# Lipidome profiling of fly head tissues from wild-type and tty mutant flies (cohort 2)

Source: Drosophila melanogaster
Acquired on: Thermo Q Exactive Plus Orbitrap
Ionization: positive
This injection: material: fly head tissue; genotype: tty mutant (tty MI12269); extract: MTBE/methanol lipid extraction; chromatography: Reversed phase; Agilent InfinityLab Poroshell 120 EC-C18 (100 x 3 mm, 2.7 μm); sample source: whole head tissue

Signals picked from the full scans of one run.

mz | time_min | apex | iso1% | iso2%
367.357 | 10.76 | 3.0e5 | 30 | -
364.343 | 10.76 | 2.6e5 | - | -
472.472 | 10.76 | 1.9e5 | - | -
869.593 | 10.76 | 1.8e5 | - | -
870.614 | 10.76 | 1.5e5 | - | -
404.281 | 10.76 | 1.4e5 | - | -
517.472 | 10.79 | 1.2e6 | 40 | -
340.292 | 10.79 | 7.1e5 | - | -
381.370 | 10.79 | 3.4e5 | - | -
869.092 | 10.79 | 3.4e5 | - | -
400.323 | 10.79 | 2.7e5 | - | -
326.305 | 10.79 | 2.4e5 | 27 | -
348.287 | 10.79 | 2.0e5 | - | -
478.386 | 10.79 | 1.7e5 | - | -
891.607 | 10.79 | 1.7e5 | - | -
826.588 | 10.79 | 1.6e5 | 52 | -
387.328 | 10.80 | 2.3e5 | - | -
406.352 | 10.80 | 1.6e5 | - | -
429.336 | 10.80 | 1.4e5 | - | -
402.357 | 10.81 | 7.8e5 | - | -
868.591 | 10.81 | 3.3e5 | - | -
595.314 | 10.81 | 1.6e5 | - | -
746.980 | 10.81 | 1.4e5 | - | -
483.255 | 10.81 | 1.3e5 | - | -
381.288 | 10.82 | 9.8e5 | - | -
511.395 | 10.82 | 6.7e5 | - | -
937.687 | 10.82 | 6.2e5 | - | -
457.408 | 10.82 | 5.5e5 | 19 | -
735.574 | 10.82 | 4.2e5 | - | -
411.308 | 10.82 | 3.4e5 | - | -
1001.627 | 10.82 | 2.5e5 | - | -
337.270 | 10.82 | 2.2e5 | - | -
582.284 | 10.82 | 2.1e5 | - | -
588.294 | 10.82 | 2.0e5 | - | -
388.341 | 10.82 | 1.7e5 | - | -
338.107 | 10.82 | 1.7e5 | - | -
479.830 | 10.82 | 1.4e5 | - | -
735.488 | 10.83 | 4.3e5 | 53 | -
846.577 | 10.83 | 4.2e5 | 43 | -
567.315 | 10.83 | 1.4e5 | - | -
